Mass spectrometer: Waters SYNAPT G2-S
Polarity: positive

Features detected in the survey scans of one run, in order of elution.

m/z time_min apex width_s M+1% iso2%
175.132 12.42 2.0e2 25 - -
360.242 12.42 2.0e2 33 - -
354.283 12.42 1.7e2 52 - -
138.090 12.42 1.5e2 27 - -
315.137 12.42 1.5e2 20 - -
514.872 12.42 1.4e2 23 - -
209.079 12.42 1.4e2 19 - -
582.860 12.42 1.2e2 20 - -
251.162 12.47 2.4e2 42 - -
413.260 12.47 1.7e2 37 - -
125.107 12.50 4.0e2 20 - -
315.177 12.50 3.1e2 36 - -
610.186 12.50 2.8e2 32 - -
566.883 12.50 2.3e2 28 - -
323.125 12.50 2.1e2 34 - -
224.029 12.50 1.8e2 59 - -
335.124 12.50 1.2e2 23 - -
180.111 12.50 1.1e2 24 - -
134.963 12.50 1.1e2 36 - -
215.125 12.54 6.3e2 118 - -
230.247 12.54 2.6e2 49 - -
375.210 12.54 2.4e2 60 - -
111.091 12.54 2.2e2 78 - -
162.103 12.54 2.1e2 49 - -
236.169 12.54 2.1e2 52 - -
107.060 12.54 1.4e2 28 - -
234.892 12.54 1.2e2 41 - -
259.114 12.54 9.4e1 23 - -
144.101 12.59 5.9e2 61 - -
301.140 12.59 2.6e2 36 - -
355.281 12.59 1.9e2 75 - -
179.108 12.59 1.6e2 32 - -
300.163 12.59 1.6e2 34 - -
436.853 12.59 1.4e2 43 - -
190.134 12.59 9.3e1 18 - -
273.166 12.63 6.9e2 57 - -
171.099 12.63 2.8e2 42 - -
347.181 12.63 2.4e2 16 - -
405.172 12.63 2.1e2 24 - -
140.068 12.63 1.7e2 32 - -
237.114 12.63 1.5e2 36 - -
718.836 12.63 1.4e2 15 - -
139.987 12.63 1.2e2 73 - -
194.122 12.63 1.2e2 37 - -
231.119 12.63 1.1e2 15 - -
431.193 12.63 9.6e1 20 - -
123.056 12.68 2.6e2 64 - -
229.104 12.68 1.7e2 15 - -
368.873 12.68 1.5e2 64 - -
273.098 12.68 1.5e2 33 - -
201.109 12.68 1.5e2 18 - -
705.128 12.75 7.3e2 13 37 -
685.201 12.75 6.6e2 20 33 -
684.200 12.75 6.5e2 15 - -
235.170 12.75 5.3e2 57 - -
684.191 12.75 4.1e2 30 - -
165.049 12.81 2.5e2 17 - -
291.155 12.81 2.4e2 45 - -
227.125 12.81 2.4e2 40 - -
357.146 12.81 2.0e2 25 - -
326.377 12.81 1.4e2 25 - -
251.237 12.84 4.5e2 77 - -
109.075 12.84 2.6e2 45 - -
402.355 12.84 1.7e2 33 - -
203.105 12.84 1.6e2 21 - -
138.102 12.90 3.7e2 86 - -
351.096 12.90 1.8e2 24 - -
125.071 12.90 1.5e2 20 - -
289.149 12.90 1.2e2 21 - -
245.103 12.96 5.4e2 38 - -
219.137 12.96 3.7e2 65 - -
315.136 12.96 2.3e2 25 - -
332.330 12.96 1.8e2 41 - -
152.117 12.96 1.8e2 15 - -
243.120 13.04 3.5e2 45 - -
237.110 13.04 1.8e2 38 - -
177.113 13.04 1.7e2 24 - -
218.105 13.04 1.7e2 55 - -
314.080 13.04 1.5e2 20 - -
133.076 13.04 1.2e2 27 - -
261.108 13.08 2.8e2 48 - -
375.214 13.08 2.7e2 29 - -
331.208 13.08 2.3e2 119 - -
136.112 13.08 2.2e2 35 - -
215.090 13.08 1.8e2 12 - -
150.127 13.08 1.7e2 15 - -
123.941 13.08 1.6e2 39 - -
295.189 13.08 1.5e2 29 - -
179.064 13.10 4.3e2 80 - -
123.091 13.10 3.0e2 106 - -
271.188 13.10 2.8e2 42 - -
436.858 13.10 2.6e2 27 - -
313.235 13.10 2.4e2 37 - -
128.144 13.16 1.0e3 17 - -
102.128 13.16 1.0e3 13 - -
221.117 13.16 4.8e2 146 - -
213.110 13.16 3.7e2 65 - -
231.142 13.16 3.5e2 20 - -
368.869 13.16 3.3e2 36 - -
313.087 13.16 2.7e2 26 - -
166.097 13.16 2.5e2 41 - -
259.914 13.16 2.4e2 17 - -
504.843 13.16 1.9e2 20 - -
190.913 13.16 1.5e2 13 - -
359.238 13.24 9.9e2 17 26 -
122.924 13.24 7.0e2 13 - -
394.872 13.24 6.2e2 13 - -
273.168 13.24 5.5e2 28 - -
240.231 13.24 4.4e2 40 - -
216.922 13.24 4.1e2 26 - -
282.281 13.24 3.4e2 21 - -
232.896 13.24 3.3e2 56 - -
165.113 13.24 2.7e2 35 - -
248.871 13.24 2.0e2 80 - -
105.954 13.30 8.2e2 28 - -
146.980 13.30 6.0e2 24 - -
194.117 13.30 5.9e2 20 - -
158.097 13.30 5.7e2 21 - -
137.107 13.30 2.2e2 20 - -
247.166 13.37 5.2e2 12 - -
125.083 13.37 4.8e2 53 - -
110.071 13.37 4.0e2 31 - -
189.049 13.37 2.1e2 28 - -
118.065 13.37 2.1e2 26 - -
138.972 13.43 1.1e3 12 - -
161.982 13.43 1.1e3 28 - -
133.064 13.43 7.9e2 23 - -
127.956 13.43 6.1e2 12 - -
156.890 13.51 7.8e2 20 - -
184.884 13.51 6.8e2 20 - -
149.954 13.51 6.8e2 51 - -
197.916 13.51 6.6e2 12 - -
187.126 13.51 5.4e2 51 - -
213.888 13.51 4.0e2 47 - -
174.090 13.51 2.8e2 23 - -
223.208 13.51 2.5e2 36 - -
125.953 13.51 2.2e2 20 - -
105.963 13.57 6.4e2 28 - -
244.915 13.57 3.9e2 23 - -
241.886 13.57 2.6e2 39 - -
203.107 13.57 2.1e2 20 - -
230.889 13.62 9.8e2 24 - -
260.889 13.62 3.7e2 39 - -
155.985 13.62 3.5e2 33 - -
192.922 13.62 2.2e2 28 - -
171.149 13.70 8.5e2 24 - -
112.979 13.70 7.9e2 23 - -
114.957 13.70 5.0e2 51 - -
139.964 13.70 4.9e2 33 - -
174.992 13.70 4.3e2 28 - -
217.859 13.70 3.9e2 39 - -
160.954 13.70 3.8e2 44 - -
132.969 13.70 3.7e2 64 - -
154.989 13.70 2.5e2 33 - -
138.959 13.76 9.3e2 33 - -
247.892 13.76 8.8e2 44 - -
114.960 13.76 6.1e2 67 - -
183.957 13.76 5.2e2 44 - -
138.984 13.76 4.4e2 28 - -
155.961 13.76 4.0e2 52 - -
307.858 13.76 3.9e2 20 - -
251.904 13.76 1.5e2 44 - -
160.964 13.84 1.1e3 52 - -
127.979 13.84 6.2e2 24 - -
303.883 13.84 5.6e2 31 - -
213.924 13.84 4.7e2 28 - -
367.824 13.84 3.9e2 23 - -
102.013 13.84 3.8e2 47 - -
127.974 13.84 3.8e2 31 - -
270.907 13.84 3.5e2 28 - -
134.962 13.84 3.2e2 72 - -
410.817 13.84 2.7e2 44 - -
347.816 13.84 2.5e2 28 - -
277.883 13.84 2.2e2 36 - -
189.943 13.84 2.1e2 33 - -
179.937 13.84 1.8e2 44 - -
259.895 13.84 1.5e2 39 - -
262.856 13.90 9.8e2 39 - -
392.815 13.90 8.2e2 28 - -
258.886 13.90 5.6e2 20 - -
411.755 13.90 5.6e2 24 - -
219.898 13.90 5.2e2 56 - -
269.971 13.90 4.7e2 44 - -
233.914 13.90 2.9e2 41 - -
131.974 13.90 2.6e2 43 - -
277.893 13.90 2.6e2 33 - -
177.902 13.90 2.5e2 33 - -
128.971 13.90 2.3e2 56 - -
161.962 13.90 2.0e2 31 - -
386.831 13.90 1.4e2 36 - -
275.888 13.97 8.1e2 59 - -
210.938 13.97 5.9e2 76 - -
156.957 13.97 3.8e2 44 - -
274.888 13.97 3.3e2 59 - -
273.885 13.97 3.1e2 31 - -
174.986 13.97 2.9e2 24 - -
182.933 13.97 2.5e2 56 - -
194.946 13.97 2.4e2 47 - -
408.851 13.97 2.3e2 28 - -
251.957 13.97 2.3e2 47 - -
